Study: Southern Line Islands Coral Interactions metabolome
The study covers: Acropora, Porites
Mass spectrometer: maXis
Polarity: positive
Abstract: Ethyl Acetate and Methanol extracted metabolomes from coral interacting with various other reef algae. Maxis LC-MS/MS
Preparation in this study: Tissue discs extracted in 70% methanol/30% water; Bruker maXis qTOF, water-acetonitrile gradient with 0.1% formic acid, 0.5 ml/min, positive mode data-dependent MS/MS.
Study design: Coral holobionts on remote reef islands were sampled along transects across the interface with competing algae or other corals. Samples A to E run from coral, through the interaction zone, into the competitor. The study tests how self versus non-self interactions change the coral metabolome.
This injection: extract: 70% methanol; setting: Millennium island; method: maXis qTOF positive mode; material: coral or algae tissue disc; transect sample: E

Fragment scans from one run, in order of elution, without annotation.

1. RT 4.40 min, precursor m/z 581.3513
<peaks>
- 284.1566, 33
- 331.9832, 32
- 348.3652, 37
- 357.9137, 29
- 397.4780, 37
- 455.8764, 30
- 489.9646, 33
- 548.2628, 35
- 578.7576, 33
- 581.3475, 100
</peaks>

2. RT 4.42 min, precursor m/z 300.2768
<peaks>
- 140.1431, 100
- 141.1436, 21
- 171.1253, 25
- 209.1509, 21
- 227.1844, 17
- 235.1655, 24
- 253.1395, 11
- 261.1952, 11
- 263.7324, 49
- 264.2288, 16
</peaks>

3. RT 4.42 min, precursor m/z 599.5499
<peaks>
- 140.1430, 11
- 187.0096, 11
- 274.9392, 9
- 287.1775, 9
- 352.8710, 10
- 438.3905, 11
- 460.4275, 9
- 515.9361, 11
- 597.3535, 10
- 599.5451, 100
</peaks>

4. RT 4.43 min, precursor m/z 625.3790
<peaks>
- 197.0956, 31
- 198.9047, 28
- 213.1553, 40
- 228.9909, 40
- 443.0619, 37
- 547.1124, 37
- 563.2583, 29
- 604.8879, 31
- 623.0407, 35
- 625.3757, 100
</peaks>

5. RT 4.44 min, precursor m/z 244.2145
<peaks>
- 119.0874, 50
- 125.0239, 45
- 132.0796, 46
- 138.9651, 49
- 148.1207, 47
- 166.9349, 49
- 199.1857, 46
- 199.9138, 48
- 204.9144, 50
- 205.1310, 100
</peaks>

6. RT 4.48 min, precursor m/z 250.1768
<peaks>
- 88.9298, 54
- 105.0697, 45
- 153.0590, 54
- 166.0797, 45
- 177.1039, 49
- 184.0872, 45
- 198.9129, 49
- 216.9362, 84
- 216.9416, 100
- 234.9497, 46
</peaks>

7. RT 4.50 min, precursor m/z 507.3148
<peaks>
- 220.9282, 43
- 253.1381, 35
- 264.1176, 32
- 319.8818, 33
- 347.9307, 36
- 408.0749, 42
- 431.8350, 32
- 446.8235, 35
- 504.3963, 35
- 505.3234, 100
</peaks>

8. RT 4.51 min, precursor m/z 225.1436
<peaks>
- 119.9620, 49
- 131.0043, 46
- 148.9598, 49
- 149.0448, 46
- 156.9740, 88
- 158.9702, 48
- 160.9059, 46
- 182.9679, 52
- 184.9710, 100
- 210.0169, 51
</peaks>

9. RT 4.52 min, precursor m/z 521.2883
<peaks>
- 133.0901, 22
- 266.1071, 23
- 312.9883, 23
- 355.3914, 21
- 372.8682, 24
- 378.8467, 21
- 395.4883, 20
- 450.8163, 19
- 519.2706, 24
- 521.2879, 100
</peaks>

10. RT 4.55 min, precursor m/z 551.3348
<peaks>
- 306.8501, 51
- 321.1291, 100
- 391.1232, 63
- 399.8228, 58
- 414.8131, 62
- 426.8494, 55
- 436.2680, 58
- 466.8420, 59
- 483.9873, 51
- 551.3304, 69
</peaks>

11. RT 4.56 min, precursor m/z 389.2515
<peaks>
- 143.0323, 30
- 181.1153, 34
- 205.1318, 28
- 232.1219, 30
- 237.8611, 28
- 280.8950, 34
- 284.3414, 34
- 321.3788, 33
- 387.2379, 70
- 389.2486, 100
</peaks>

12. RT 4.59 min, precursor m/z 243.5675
<peaks>
- 121.1005, 30
- 125.0928, 31
- 137.0991, 32
- 140.1436, 100
- 169.1097, 38
- 173.9869, 38
- 176.9026, 31
- 182.9359, 31
- 203.9128, 36
- 209.9220, 31
</peaks>

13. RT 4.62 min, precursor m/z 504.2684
<peaks>
- 202.1121, 57
- 239.0903, 51
- 277.1352, 45
- 322.2787, 51
- 336.2000, 45
- 374.8585, 46
- 428.8875, 47
- 430.8352, 50
- 471.2691, 51
- 504.2697, 100
</peaks>

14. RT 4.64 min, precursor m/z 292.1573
<peaks>
- 96.9775, 48
- 107.0826, 44
- 111.0818, 100
- 135.1184, 51
- 152.9506, 45
- 170.0271, 51
- 189.0428, 41
- 195.1083, 50
- 212.9113, 44
- 243.9462, 43
</peaks>

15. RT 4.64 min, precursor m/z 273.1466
<peaks>
- 111.0000, 78
- 143.0132, 90
- 154.9905, 76
- 162.0719, 81
- 178.9148, 76
- 186.9388, 86
- 194.1060, 95
- 195.1111, 100
- 198.9244, 92
- 224.0543, 78
</peaks>

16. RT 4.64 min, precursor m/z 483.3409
<peaks>
- 131.0796, 34
- 211.1406, 34
- 236.9958, 36
- 241.1665, 38
- 253.1870, 39
- 337.2506, 80
- 373.9492, 38
- 405.7944, 37
- 412.2805, 100
- 413.2837, 44
</peaks>

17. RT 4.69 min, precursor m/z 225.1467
<peaks>
- 101.9513, 30
- 118.9418, 36
- 120.9558, 100
- 138.9592, 29
- 156.9738, 31
- 157.9855, 30
- 167.9545, 36
- 168.8921, 31
- 184.9641, 30
- 186.9686, 31
</peaks>

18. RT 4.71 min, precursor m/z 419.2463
<peaks>
- 237.1092, 100
- 239.1332, 88
- 240.0266, 81
- 318.8752, 81
- 349.8714, 88
- 353.1851, 81
- 357.9740, 81
- 367.8661, 83
- 374.2226, 76
- 405.0891, 78
</peaks>

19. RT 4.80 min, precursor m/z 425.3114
<peaks>
- 117.0932, 76
- 223.1169, 68
- 225.1456, 74
- 235.8604, 89
- 244.1918, 65
- 285.0935, 72
- 287.1404, 71
- 334.8871, 100
- 365.1722, 79
- 399.0469, 76
</peaks>

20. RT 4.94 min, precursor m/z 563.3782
<peaks>
- 183.1166, 37
- 395.3985, 56
- 398.8730, 37
- 412.0216, 46
- 435.0309, 41
- 468.0908, 39
- 492.7895, 40
- 503.0128, 43
- 504.2590, 59
- 563.3744, 100
</peaks>

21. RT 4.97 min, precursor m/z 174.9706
<peaks>
- 94.9673, 58
- 97.9560, 49
- 105.0350, 46
- 116.0746, 47
- 121.9914, 45
- 133.9273, 45
- 138.9486, 100
- 138.9674, 51
- 140.9736, 54
- 156.9607, 56
</peaks>

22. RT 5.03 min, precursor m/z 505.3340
<peaks>
- 99.9856, 6
- 263.1148, 7
- 277.1351, 6
- 300.8345, 8
- 318.8435, 6
- 367.6909, 8
- 404.2687, 10
- 425.1489, 6
- 438.9995, 8
- 505.3354, 100
</peaks>

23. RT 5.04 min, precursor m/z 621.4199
<peaks>
- 165.0937, 25
- 193.9759, 30
- 328.8794, 24
- 392.9598, 26
- 455.8301, 29
- 497.1237, 25
- 519.5868, 32
- 534.3715, 27
- 573.8417, 28
- 621.4173, 100
</peaks>

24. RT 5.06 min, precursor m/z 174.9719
<peaks>
- 108.9858, 43
- 114.9581, 43
- 126.9652, 38
- 135.9271, 37
- 138.9496, 100
- 138.9862, 33
- 139.9688, 34
- 156.9618, 43
- 158.9629, 46
- 164.9837, 43
</peaks>

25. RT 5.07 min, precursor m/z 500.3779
<peaks>
- 116.9857, 82
- 117.0890, 95
- 149.0960, 100
- 222.1430, 77
- 300.9276, 78
- 352.0267, 85
- 409.1776, 80
- 444.6723, 91
- 455.5411, 80
- 486.2641, 85
</peaks>

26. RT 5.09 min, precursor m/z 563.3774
<peaks>
- 131.0932, 38
- 147.1038, 39
- 309.1732, 41
- 322.1676, 38
- 322.1997, 37
- 336.1813, 38
- 506.8084, 39
- 526.2421, 66
- 533.2856, 38
- 563.3795, 100
</peaks>

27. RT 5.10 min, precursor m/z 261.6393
<peaks>
- 95.0818, 64
- 124.9904, 84
- 156.9292, 84
- 178.1223, 64
- 204.9228, 65
- 205.1166, 84
- 218.9388, 100
- 227.0614, 68
- 231.1282, 81
- 236.9463, 65
</peaks>

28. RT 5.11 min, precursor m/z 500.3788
<peaks>
- 158.0832, 86
- 236.8334, 100
- 276.0822, 98
- 276.2971, 76
- 286.2001, 71
- 287.2213, 90
- 327.0264, 97
- 366.8627, 81
- 485.2268, 86
- 486.2524, 76
</peaks>

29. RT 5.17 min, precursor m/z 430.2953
<peaks>
- 66.9332, 70
- 95.0856, 70
- 158.0769, 100
- 199.1492, 87
- 213.1580, 98
- 227.1356, 87
- 256.0611, 71
- 319.2429, 84
- 384.1283, 77
- 430.2994, 92
</peaks>

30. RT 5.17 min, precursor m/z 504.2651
<peaks>
- 177.1037, 19
- 235.1761, 18
- 311.0829, 19
- 313.1223, 21
- 359.0215, 19
- 359.2440, 22
- 404.0681, 21
- 458.8004, 20
- 488.2742, 18
- 504.2634, 100
</peaks>

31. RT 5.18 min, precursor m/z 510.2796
<peaks>
- 237.1428, 41
- 330.6572, 40
- 371.0796, 42
- 428.2770, 36
- 450.9939, 55
- 455.2527, 45
- 469.0631, 50
- 505.2547, 36
- 507.3248, 41
- 510.2790, 100
</peaks>

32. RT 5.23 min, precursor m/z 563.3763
<peaks>
- 152.0782, 17
- 220.9315, 24
- 283.1314, 13
- 333.2869, 16
- 334.2032, 13
- 343.1070, 15
- 398.0978, 15
- 409.8304, 16
- 469.8316, 14
- 563.3771, 100
</peaks>

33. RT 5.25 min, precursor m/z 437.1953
<peaks>
- 157.0866, 51
- 189.1662, 56
- 198.1002, 56
- 250.1750, 50
- 283.3524, 62
- 312.1445, 45
- 313.3764, 55
- 332.2158, 50
- 339.3605, 53
- 437.1967, 100
</peaks>

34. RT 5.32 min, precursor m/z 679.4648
<peaks>
- 101.0571, 69
- 337.8733, 51
- 387.1147, 67
- 405.2175, 51
- 437.1955, 100
- 448.2511, 49
- 512.8036, 49
- 542.7174, 54
- 609.1199, 55
- 635.9142, 58
</peaks>

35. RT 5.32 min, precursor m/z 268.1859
<peaks>
- 97.1011, 53
- 135.9967, 46
- 154.0480, 41
- 158.1935, 45
- 196.1635, 54
- 201.0781, 100
- 218.9242, 41
- 219.0873, 64
- 236.9500, 46
- 242.0445, 60
</peaks>

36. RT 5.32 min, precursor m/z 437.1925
<peaks>
- 145.0963, 84
- 150.0794, 91
- 188.0372, 100
- 235.1306, 98
- 305.0238, 87
- 360.9855, 84
- 379.2409, 91
- 391.2728, 87
- 398.2762, 98
- 402.2461, 89
</peaks>

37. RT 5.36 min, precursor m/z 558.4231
<peaks>
- 104.1214, 100
- 112.9167, 83
- 115.0757, 78
- 278.1437, 77
- 290.8290, 83
- 385.8985, 77
- 392.9762, 90
- 446.8523, 80
- 538.5027, 78
- 540.5137, 78
</peaks>

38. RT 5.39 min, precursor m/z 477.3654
<peaks>
- 137.1317, 10
- 199.0338, 9
- 250.1761, 100
- 286.9212, 9
- 288.8934, 11
- 309.1237, 10
- 319.9352, 10
- 366.8513, 10
- 475.2833, 20
- 477.3630, 9
</peaks>

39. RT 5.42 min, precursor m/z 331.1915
<peaks>
- 111.0840, 63
- 127.0392, 76
- 145.0531, 78
- 151.0734, 63
- 159.0256, 88
- 162.0568, 66
- 266.1431, 66
- 272.9134, 100
- 277.8179, 91
- 321.2111, 82
</peaks>

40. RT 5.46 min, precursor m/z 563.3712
<peaks>
- 104.1051, 23
- 274.8474, 23
- 277.9478, 22
- 315.9399, 22
- 353.1821, 22
- 365.1920, 23
- 393.8999, 25
- 440.8327, 23
- 561.3624, 100
- 563.3706, 63
</peaks>

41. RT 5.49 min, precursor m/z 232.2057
<peaks>
- 126.1012, 30
- 132.0786, 40
- 132.0916, 30
- 133.0859, 52
- 139.0028, 44
- 146.0931, 29
- 158.0936, 27
- 180.0724, 28
- 198.9332, 32
- 232.2039, 100
</peaks>

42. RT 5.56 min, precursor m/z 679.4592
<peaks>
- 209.0809, 25
- 307.1571, 26
- 409.2139, 25
- 437.1935, 34
- 495.7800, 28
- 500.9385, 29
- 528.0594, 29
- 579.2994, 29
- 637.4009, 26
- 679.4644, 100
</peaks>

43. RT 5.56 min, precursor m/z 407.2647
<peaks>
- 96.9815, 58
- 105.0534, 100
- 123.0776, 59
- 206.9337, 56
- 215.1239, 90
- 223.0249, 53
- 228.0945, 62
- 235.0086, 54
- 272.8215, 53
- 368.8788, 52
</peaks>

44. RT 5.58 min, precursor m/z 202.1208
<peaks>
- 86.0111, 58
- 94.0289, 62
- 114.0358, 67
- 119.0447, 58
- 122.9472, 80
- 128.0529, 100
- 147.0190, 60
- 147.0735, 60
- 157.1013, 77
- 158.9641, 73
</peaks>

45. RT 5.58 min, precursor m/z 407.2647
<peaks>
- 105.0527, 100
- 109.0980, 33
- 176.0141, 34
- 203.1062, 40
- 213.1378, 34
- 215.1278, 94
- 248.9735, 35
- 307.1916, 40
- 342.0418, 35
- 345.1667, 38
</peaks>

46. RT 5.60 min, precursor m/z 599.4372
<peaks>
- 104.1027, 34
- 116.0787, 39
- 117.0883, 100
- 147.0950, 40
- 157.1208, 46
- 175.1331, 62
- 193.0949, 34
- 233.1748, 36
- 423.7535, 39
- 429.9215, 35
</peaks>

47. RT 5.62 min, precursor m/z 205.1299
<peaks>
- 104.9594, 26
- 117.9626, 30
- 120.9514, 100
- 130.0787, 30
- 132.0748, 27
- 134.9378, 27
- 138.9637, 27
- 141.0774, 35
- 187.1155, 33
- 190.1168, 32
</peaks>

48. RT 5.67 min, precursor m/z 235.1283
<peaks>
- 105.0718, 45
- 122.0266, 45
- 123.0798, 46
- 156.9718, 44
- 164.0545, 45
- 165.9053, 39
- 182.9278, 45
- 185.9091, 45
- 216.9263, 100
- 218.1593, 49
</peaks>

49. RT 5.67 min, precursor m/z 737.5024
<peaks>
- 79.9513, 33
- 193.0815, 29
- 321.2719, 41
- 423.1648, 32
- 423.3204, 41
- 438.2033, 50
- 495.5229, 28
- 508.8946, 34
- 541.1515, 30
- 737.5099, 100
</peaks>

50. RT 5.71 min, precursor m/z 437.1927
<peaks>
- 199.1520, 43
- 201.0835, 64
- 238.1434, 35
- 258.2823, 38
- 278.1831, 38
- 326.8324, 38
- 330.2813, 37
- 385.8353, 35
- 388.3885, 51
- 437.1946, 100
</peaks>

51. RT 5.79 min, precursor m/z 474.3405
<peaks>
- 91.0519, 27
- 232.1127, 33
- 242.2767, 27
- 259.2720, 27
- 273.1205, 27
- 294.2798, 100
- 295.2801, 41
- 305.0571, 29
- 315.1624, 27
- 330.0677, 29
</peaks>

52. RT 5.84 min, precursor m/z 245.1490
<peaks>
- 92.0536, 58
- 98.9732, 51
- 115.0413, 77
- 130.0063, 52
- 135.0538, 100
- 147.0011, 57
- 161.1991, 59
- 182.8821, 60
- 183.1163, 59
- 204.1858, 56
</peaks>

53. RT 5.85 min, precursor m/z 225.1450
<peaks>
- 101.9510, 65
- 104.9576, 48
- 116.9449, 54
- 118.9640, 52
- 120.9493, 100
- 138.9631, 56
- 156.9709, 60
- 169.9391, 58
- 183.0287, 52
- 184.9674, 51
</peaks>

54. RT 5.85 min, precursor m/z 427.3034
<peaks>
- 166.9196, 17
- 197.0959, 19
- 207.0599, 20
- 225.1441, 100
- 263.0323, 19
- 289.8758, 21
- 302.1964, 18
- 335.1536, 18
- 337.8407, 19
- 386.1406, 18
</peaks>

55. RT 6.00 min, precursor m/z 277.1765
<peaks>
- 97.0010, 49
- 105.0737, 47
- 107.0849, 50
- 159.1184, 55
- 184.9765, 49
- 191.9353, 50
- 198.9337, 100
- 201.0776, 51
- 218.9329, 50
- 224.1209, 49
</peaks>

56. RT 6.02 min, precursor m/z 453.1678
<peaks>
- 170.0190, 53
- 219.1624, 53
- 280.2477, 43
- 293.1334, 58
- 311.2651, 63
- 347.1567, 51
- 352.8929, 54
- 410.8815, 58
- 450.2582, 43
- 453.1689, 100
</peaks>

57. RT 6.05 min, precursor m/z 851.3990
<peaks>
- 260.1316, 10
- 265.1570, 13
- 410.1644, 11
- 437.1927, 100
- 438.1934, 22
- 438.2382, 18
- 439.2050, 17
- 501.7492, 13
- 703.3785, 10
- 725.4925, 10
</peaks>

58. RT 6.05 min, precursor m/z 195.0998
<peaks>
- 64.9983, 43
- 100.9571, 32
- 117.9315, 30
- 119.0331, 29
- 120.9910, 37
- 138.9502, 35
- 139.0261, 40
- 156.9619, 46
- 174.9721, 100
- 176.9793, 30
</peaks>

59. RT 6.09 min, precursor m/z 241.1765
<peaks>
- 120.9539, 44
- 135.0816, 50
- 156.0804, 46
- 172.1098, 100
- 176.0408, 52
- 184.1143, 49
- 195.1058, 52
- 197.0902, 51
- 212.1456, 53
- 239.2474, 47
</peaks>

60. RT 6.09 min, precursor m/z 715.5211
<peaks>
- 115.0759, 40
- 117.0886, 100
- 175.1246, 57
- 176.1861, 36
- 182.1186, 39
- 233.0448, 33
- 236.9747, 35
- 291.2124, 44
- 434.0927, 38
- 549.9332, 35
</peaks>
